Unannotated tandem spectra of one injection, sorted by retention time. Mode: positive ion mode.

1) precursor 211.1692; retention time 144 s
(109.101 : 100)
(135.117 : 63)
(95.086 : 33)
(137.096 : 18)
(69.071 : 18)
(107.086 : 17)
(119.086 : 17)
(133.101 : 17)
(175.148 : 17)
(123.081 : 16)
(81.070 : 13)
(151.112 : 12)
(109.065 : 12)
(83.050 : 12)
(151.148 : 12)
(123.117 : 11)
(193.159 : 11)
(83.086 : 11)
(121.102 : 10)
(67.055 : 10)
(93.070 : 9)
(110.105 : 7)
(55.055 : 6)
(69.034 : 6)
(85.065 : 5)
(149.133 : 5)
(136.120 : 5)
(99.081 : 4)
(105.070 : 4)
(57.071 : 4)
(71.050 : 4)
(111.081 : 4)
(153.128 : 4)
(179.070 : 3)
(165.163 : 3)

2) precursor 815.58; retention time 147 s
(815.579 : 100)
(276.222 : 1)
(490.479 : 1)
(352.389 : 1)
(141.954 : 1)
(156.123 : 1)
(381.896 : 1)

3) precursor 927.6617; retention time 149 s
(927.661 : 100)
(64.508 : 2)

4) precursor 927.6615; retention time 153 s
(927.661 : 100)
(64.388 : 3)
(64.391 : 1)
(823.194 : 1)

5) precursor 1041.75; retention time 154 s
(1041.748 : 100)
(1040.745 : 83)

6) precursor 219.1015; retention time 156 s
(189.091 : 100)
(219.101 : 41)
(201.091 : 40)
(174.067 : 39)
(159.080 : 28)
(131.086 : 27)
(157.065 : 17)
(169.064 : 16)
(141.070 : 16)
(159.006 : 15)
(129.070 : 13)
(175.075 : 13)
(186.067 : 12)
(134.956 : 12)
(192.962 : 10)
(190.094 : 10)
(150.951 : 8)
(158.073 : 7)
(191.106 : 7)
(170.072 : 7)
(157.011 : 7)
(61.011 : 5)
(159.116 : 5)
(152.966 : 5)
(145.101 : 4)
(202.094 : 4)
(201.163 : 4)
(119.085 : 4)
(161.096 : 3)
(173.132 : 3)
(95.086 : 3)
(187.074 : 3)
(111.081 : 3)
(88.076 : 3)
(137.060 : 3)
(131.049 : 3)

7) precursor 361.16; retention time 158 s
(114.091 : 100)
(181.085 : 14)
(167.070 : 11)
(189.091 : 8)
(228.159 : 8)
(209.164 : 7)
(163.075 : 6)
(115.095 : 6)
(96.081 : 5)
(161.060 : 5)
(107.049 : 4)
(137.060 : 4)
(153.055 : 4)
(157.065 : 4)
(225.091 : 4)
(69.070 : 4)
(257.117 : 4)
(121.065 : 4)
(283.097 : 3)
(131.086 : 3)
(322.248 : 3)
(113.107 : 3)
(125.060 : 3)
(285.112 : 3)
(151.039 : 3)
(79.055 : 3)

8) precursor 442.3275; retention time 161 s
(114.091 : 100)
(228.159 : 32)
(245.185 : 11)
(341.242 : 10)
(227.175 : 8)
(358.269 : 5)
(340.259 : 5)
(209.164 : 5)
(132.102 : 4)
(115.095 : 4)
(96.081 : 4)
(113.107 : 4)
(197.165 : 3)
(229.162 : 3)
(115.075 : 3)
(64.004 : 2)
(226.191 : 2)

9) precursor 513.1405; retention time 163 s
(351.086 : 100)
(321.076 : 18)
(307.097 : 17)
(352.090 : 15)
(277.086 : 9)
(289.049 : 5)
(293.081 : 4)
(275.069 : 3)
(333.077 : 3)
(249.091 : 3)
(322.079 : 3)
(308.100 : 2)

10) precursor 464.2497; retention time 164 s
(93.070 : 100)
(85.029 : 66)
(73.029 : 60)
(114.092 : 52)
(135.117 : 37)
(97.029 : 35)
(115.039 : 26)
(107.086 : 25)
(127.039 : 20)
(79.055 : 18)
(133.050 : 16)
(145.049 : 15)
(69.034 : 13)
(57.034 : 10)
(61.029 : 9)
(228.159 : 7)
(209.164 : 7)
(96.081 : 7)
(69.070 : 6)
(109.028 : 5)
(227.175 : 3)
(94.074 : 3)
(81.034 : 3)
(87.045 : 2)
(91.039 : 2)
(55.018 : 2)
(91.055 : 2)
(115.095 : 2)
(95.050 : 2)

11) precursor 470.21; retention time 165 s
(470.207 : 100)
(333.079 : 47)
(114.091 : 29)
(334.082 : 12)
(337.162 : 9)
(228.159 : 3)
(175.018 : 2)
(96.081 : 2)
(338.165 : 2)
(335.088 : 2)
(187.018 : 2)
(145.008 : 2)
(323.249 : 2)
(227.176 : 2)
(397.241 : 1)

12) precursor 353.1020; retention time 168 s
(335.091 : 100)
(307.096 : 89)
(275.069 : 67)
(309.111 : 37)
(279.100 : 26)
(353.101 : 24)
(336.094 : 13)
(292.072 : 12)
(276.075 : 12)
(293.079 : 11)
(308.099 : 10)
(277.086 : 9)
(303.064 : 7)
(291.100 : 6)
(265.085 : 6)
(251.106 : 5)
(310.114 : 5)
(248.083 : 5)
(294.086 : 4)
(264.077 : 3)
(237.091 : 2)
(304.071 : 2)
(280.103 : 2)

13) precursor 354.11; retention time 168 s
(335.091 : 100)
(307.096 : 93)
(275.070 : 79)
(309.111 : 41)
(336.094 : 39)
(308.099 : 30)
(279.100 : 27)
(276.074 : 27)
(310.115 : 15)
(292.072 : 13)
(293.079 : 11)
(354.105 : 10)
(277.085 : 9)
(280.104 : 8)
(303.065 : 8)
(291.101 : 8)
(294.085 : 7)
(251.107 : 7)
(265.085 : 6)
(264.078 : 6)
(304.071 : 5)
(248.083 : 5)
(278.091 : 5)
(321.073 : 3)
(320.066 : 3)
(260.082 : 3)
(114.091 : 3)
(237.090 : 3)
(292.104 : 3)
(247.073 : 3)

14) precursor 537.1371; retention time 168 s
(375.083 : 100)
(537.135 : 18)
(376.086 : 13)
(114.091 : 6)
(228.159 : 3)
(200.010 : 3)
(151.124 : 3)
(174.995 : 3)
(96.030 : 2)
(77.972 : 2)

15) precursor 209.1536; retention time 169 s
(165.127 : 100)
(209.153 : 17)
(203.938 : 12)
(121.101 : 11)
(166.131 : 10)
(81.034 : 9)
(149.096 : 8)
(109.065 : 8)
(69.034 : 8)
(107.086 : 8)
(123.080 : 7)
(123.117 : 7)
(95.049 : 6)
(149.132 : 6)
(186.927 : 6)
(151.111 : 6)
(95.086 : 6)
(185.928 : 5)
(81.070 : 4)
(147.117 : 4)
(69.070 : 3)
(137.096 : 3)
(137.132 : 3)
(191.143 : 3)
(83.050 : 3)
(93.070 : 3)
(119.086 : 2)
(168.917 : 2)
(185.965 : 2)

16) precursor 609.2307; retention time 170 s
(412.148 : 100)
(394.139 : 31)
(397.125 : 30)
(382.139 : 25)
(413.151 : 21)
(609.224 : 16)
(114.091 : 14)
(383.147 : 8)
(379.112 : 7)
(175.036 : 6)
(363.120 : 6)
(411.143 : 5)
(381.129 : 4)
(137.889 : 4)
(453.236 : 3)
(516.838 : 3)
(149.099 : 3)
(469.017 : 3)

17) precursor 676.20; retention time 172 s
(381.096 : 100)
(363.086 : 42)
(382.100 : 39)
(333.075 : 22)
(364.089 : 15)
(337.106 : 15)
(351.086 : 14)
(85.029 : 6)
(334.078 : 6)
(305.080 : 6)
(352.089 : 5)
(73.029 : 5)
(338.110 : 5)
(319.059 : 5)
(335.091 : 4)
(383.101 : 4)
(307.096 : 4)
(97.029 : 3)

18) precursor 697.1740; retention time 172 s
(403.078 : 100)
(317.084 : 34)
(697.172 : 16)
(404.081 : 12)
(262.253 : 5)
(229.068 : 4)

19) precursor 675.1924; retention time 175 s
(381.096 : 100)
(363.085 : 33)
(351.087 : 12)
(333.075 : 10)
(337.106 : 8)
(245.729 : 5)
(85.029 : 5)

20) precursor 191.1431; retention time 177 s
(191.143 : 100)
(109.101 : 53)
(107.086 : 53)
(173.132 : 49)
(121.101 : 48)
(133.101 : 45)
(131.086 : 34)
(135.080 : 33)
(147.117 : 22)
(149.132 : 18)
(71.050 : 17)
(105.070 : 16)
(121.065 : 13)
(123.081 : 13)
(145.101 : 12)
(95.050 : 12)
(95.086 : 12)
(93.070 : 12)
(105.963 : 11)
(67.055 : 11)
(81.070 : 11)
(61.011 : 10)
(69.034 : 10)
(150.951 : 10)
(135.117 : 10)
(149.096 : 10)
(119.086 : 9)
(97.065 : 8)
(85.065 : 8)
(69.070 : 8)
(158.108 : 7)
(109.065 : 7)
(146.946 : 7)
(163.027 : 6)
(83.049 : 6)
(91.054 : 5)

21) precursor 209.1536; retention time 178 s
(151.112 : 100)
(109.065 : 84)
(191.143 : 57)
(203.938 : 44)
(107.086 : 33)
(135.080 : 28)
(186.927 : 27)
(121.101 : 27)
(185.928 : 26)
(95.086 : 25)
(165.127 : 24)
(209.153 : 23)
(149.132 : 22)
(133.101 : 21)
(173.132 : 18)
(109.101 : 18)
(168.916 : 15)
(149.096 : 13)
(123.080 : 11)
(71.050 : 11)
(81.070 : 10)
(185.964 : 9)
(93.070 : 9)
(57.070 : 9)
(83.050 : 9)
(131.086 : 9)
(135.116 : 8)
(69.070 : 8)
(139.111 : 8)
(125.096 : 8)
(163.148 : 7)
(97.065 : 7)
(121.065 : 7)
(153.091 : 7)
(147.117 : 7)
(117.959 : 7)

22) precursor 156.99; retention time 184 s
(125.002 : 100)
(106.992 : 97)
(115.964 : 44)
(97.008 : 30)
(78.997 : 18)
(74.938 : 13)
(133.975 : 7)
(126.955 : 6)
(116.005 : 6)
(92.948 : 4)
(61.011 : 4)
(53.940 : 4)
(133.950 : 3)
(110.071 : 3)
(113.964 : 3)

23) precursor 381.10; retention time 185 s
(333.075 : 100)
(305.080 : 71)
(351.086 : 58)
(363.086 : 54)
(381.095 : 45)
(293.080 : 37)
(337.106 : 36)
(335.091 : 23)
(321.075 : 23)
(319.060 : 21)
(277.085 : 19)
(307.095 : 18)
(294.084 : 16)
(323.091 : 14)
(334.079 : 14)
(291.064 : 13)
(309.111 : 12)
(306.085 : 12)
(352.090 : 11)
(279.101 : 11)
(322.080 : 11)
(320.065 : 9)
(335.054 : 8)
(278.091 : 8)
(364.089 : 8)
(336.060 : 7)
(263.070 : 6)
(292.071 : 6)
(336.097 : 5)
(276.077 : 5)
(295.095 : 4)
(338.111 : 4)
(264.077 : 4)
(307.059 : 4)
(247.075 : 4)
(349.070 : 3)

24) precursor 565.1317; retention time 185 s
(403.078 : 100)
(404.082 : 14)

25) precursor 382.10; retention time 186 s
(333.076 : 100)
(305.081 : 68)
(351.086 : 49)
(363.086 : 49)
(334.079 : 44)
(337.107 : 33)
(306.084 : 28)
(277.086 : 27)
(335.091 : 24)
(352.090 : 24)
(364.090 : 24)
(307.095 : 19)
(319.060 : 17)
(382.098 : 16)
(338.110 : 14)
(279.101 : 14)
(323.091 : 14)
(294.085 : 12)
(291.065 : 12)
(309.112 : 12)
(320.064 : 11)
(278.090 : 10)
(336.095 : 10)
(322.079 : 8)
(292.071 : 7)
(308.100 : 7)
(321.074 : 6)
(293.080 : 5)
(263.070 : 5)
(295.093 : 5)
(280.104 : 5)
(310.116 : 5)
(324.094 : 5)
(264.076 : 4)
(276.078 : 4)
(353.094 : 3)

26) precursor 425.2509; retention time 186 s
(425.251 : 100)
(114.092 : 14)
(178.103 : 4)
(253.169 : 4)
(103.130 : 3)

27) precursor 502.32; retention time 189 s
(502.321 : 100)
(483.307 : 3)
(484.310 : 2)

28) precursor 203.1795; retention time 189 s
(203.179 : 100)
(147.117 : 71)
(95.086 : 63)
(133.101 : 53)
(109.101 : 50)
(119.086 : 49)
(84.960 : 46)
(161.132 : 39)
(105.070 : 31)
(107.086 : 25)
(81.070 : 24)
(121.101 : 20)
(175.148 : 16)
(162.974 : 12)
(93.070 : 12)
(180.984 : 12)
(69.071 : 11)
(123.117 : 11)
(145.101 : 7)
(55.055 : 7)
(67.055 : 6)
(83.086 : 6)
(135.117 : 6)
(120.089 : 5)
(148.120 : 5)
(91.055 : 5)
(102.970 : 4)
(159.116 : 4)
(160.124 : 2)
(162.136 : 2)
(110.105 : 2)
(57.071 : 2)
(96.089 : 2)
(97.101 : 2)
(134.104 : 2)
(161.096 : 2)

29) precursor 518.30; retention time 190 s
(518.296 : 100)
(114.091 : 26)
(413.878 : 8)
(207.068 : 7)

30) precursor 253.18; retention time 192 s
(99.044 : 100)
(159.117 : 18)
(71.050 : 17)
(170.048 : 14)
(119.086 : 12)
(101.095 : 12)
(95.049 : 10)
(121.101 : 10)
(153.021 : 9)
(81.070 : 6)
(125.107 : 4)
(123.117 : 3)
(100.047 : 3)
(172.045 : 3)
(139.112 : 2)
(93.070 : 2)
(192.976 : 2)

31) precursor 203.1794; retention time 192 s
(203.179 : 100)
(147.117 : 53)
(95.086 : 51)
(119.086 : 47)
(133.101 : 46)
(109.101 : 41)
(161.132 : 28)
(107.086 : 20)
(105.070 : 19)
(121.101 : 19)
(84.960 : 17)
(81.070 : 16)
(175.148 : 14)
(93.070 : 11)
(69.070 : 8)
(123.117 : 7)
(83.086 : 6)
(67.055 : 5)
(180.984 : 5)
(135.117 : 4)
(162.973 : 4)
(55.055 : 4)
(148.120 : 4)
(120.089 : 3)
(134.105 : 3)
(64.898 : 3)
(91.055 : 2)
(96.089 : 2)
(110.105 : 2)
(160.124 : 2)
(57.070 : 2)
(162.136 : 2)
(159.116 : 2)
(145.100 : 2)
(176.152 : 2)
(64.895 : 1)

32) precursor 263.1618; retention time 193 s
(263.161 : 100)
(220.906 : 19)
(79.021 : 10)
(203.930 : 9)
(202.896 : 9)
(192.911 : 7)
(148.835 : 5)
(258.738 : 4)
(54.070 : 4)

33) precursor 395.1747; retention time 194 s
(98.097 : 100)
(311.117 : 53)
(182.154 : 16)
(312.119 : 4)
(99.100 : 3)
(96.081 : 2)
(57.070 : 2)
(395.170 : 2)
(294.090 : 2)

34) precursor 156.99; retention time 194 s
(125.002 : 100)
(106.992 : 95)
(115.964 : 48)
(97.008 : 30)
(78.997 : 18)
(74.938 : 14)
(133.974 : 9)
(126.955 : 6)
(92.948 : 5)
(61.011 : 4)
(53.940 : 4)
(116.005 : 3)
(72.938 : 3)
(133.950 : 2)
(110.071 : 2)
(113.963 : 2)

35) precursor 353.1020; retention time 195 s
(335.091 : 100)
(307.096 : 83)
(275.069 : 67)
(309.111 : 42)
(353.100 : 23)
(279.100 : 22)
(336.095 : 16)
(292.072 : 11)
(293.080 : 11)
(277.085 : 10)
(276.074 : 9)
(308.100 : 9)
(303.065 : 8)
(265.085 : 4)
(251.107 : 3)
(248.083 : 3)
(310.114 : 3)
(291.101 : 3)
(264.076 : 3)
(304.071 : 3)
(294.085 : 2)

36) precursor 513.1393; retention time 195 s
(381.096 : 100)
(363.085 : 68)
(333.075 : 53)
(351.086 : 35)
(337.107 : 30)
(73.029 : 25)
(305.080 : 20)
(335.091 : 12)
(382.100 : 11)
(319.059 : 10)
(364.089 : 9)
(307.095 : 8)
(323.090 : 7)
(334.079 : 7)
(352.089 : 5)
(309.111 : 4)
(306.084 : 4)
(338.109 : 3)
(279.101 : 2)

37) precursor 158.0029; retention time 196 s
(106.992 : 100)
(125.002 : 89)
(128.951 : 34)
(97.008 : 27)
(55.935 : 26)
(78.997 : 19)
(135.945 : 17)
(115.964 : 10)
(146.961 : 9)
(117.959 : 7)
(90.948 : 6)
(107.951 : 5)
(153.955 : 5)
(88.969 : 4)
(72.938 : 4)
(74.938 : 4)
(114.972 : 3)
(117.935 : 3)
(125.961 : 2)
(116.005 : 2)
(89.940 : 2)
(76.933 : 2)
(73.945 : 2)
(63.003 : 2)

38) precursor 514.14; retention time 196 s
(381.096 : 100)
(333.075 : 67)
(363.086 : 66)
(382.099 : 49)
(351.085 : 40)
(73.029 : 38)
(364.089 : 33)
(337.106 : 31)
(305.080 : 22)
(334.077 : 21)
(319.060 : 19)
(307.095 : 13)
(335.089 : 13)
(338.110 : 12)
(352.088 : 11)
(306.084 : 9)
(336.095 : 5)
(383.102 : 4)
(365.094 : 4)
(323.091 : 4)
(277.086 : 3)
(279.100 : 3)
(474.573 : 3)
(142.094 : 2)
(78.876 : 2)

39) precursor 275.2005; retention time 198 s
(275.200 : 100)
(133.101 : 90)
(105.070 : 74)
(147.117 : 67)
(119.086 : 64)
(81.070 : 45)
(91.055 : 41)
(107.086 : 39)
(145.101 : 33)
(93.070 : 31)
(95.086 : 31)
(159.117 : 27)
(67.055 : 26)
(131.085 : 23)
(69.070 : 21)
(121.101 : 20)
(55.055 : 20)
(79.055 : 19)
(161.132 : 19)
(109.101 : 18)
(257.190 : 15)
(149.096 : 14)
(83.086 : 13)
(163.111 : 12)
(173.132 : 12)
(135.116 : 11)
(117.070 : 11)
(109.065 : 10)
(239.179 : 10)
(107.049 : 10)
(135.080 : 10)
(137.096 : 9)
(157.101 : 8)
(123.116 : 8)
(97.065 : 7)
(97.101 : 7)

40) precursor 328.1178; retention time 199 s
(328.117 : 100)
(313.094 : 13)
(178.086 : 7)
(151.075 : 5)
(310.106 : 3)
(314.097 : 2)
(119.049 : 1)

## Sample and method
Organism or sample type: Euphorbiaceae
Acquired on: Q-Exactive Plus
Preparation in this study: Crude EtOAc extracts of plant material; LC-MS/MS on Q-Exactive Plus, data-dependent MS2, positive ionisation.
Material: plant crude extract
Method: Q-Exactive Plus, ddMS2, positive mode
Extract: ethyl acetate
Setting: New Caledonia
Dataset: New Caledonian Euphorbiaceae part2
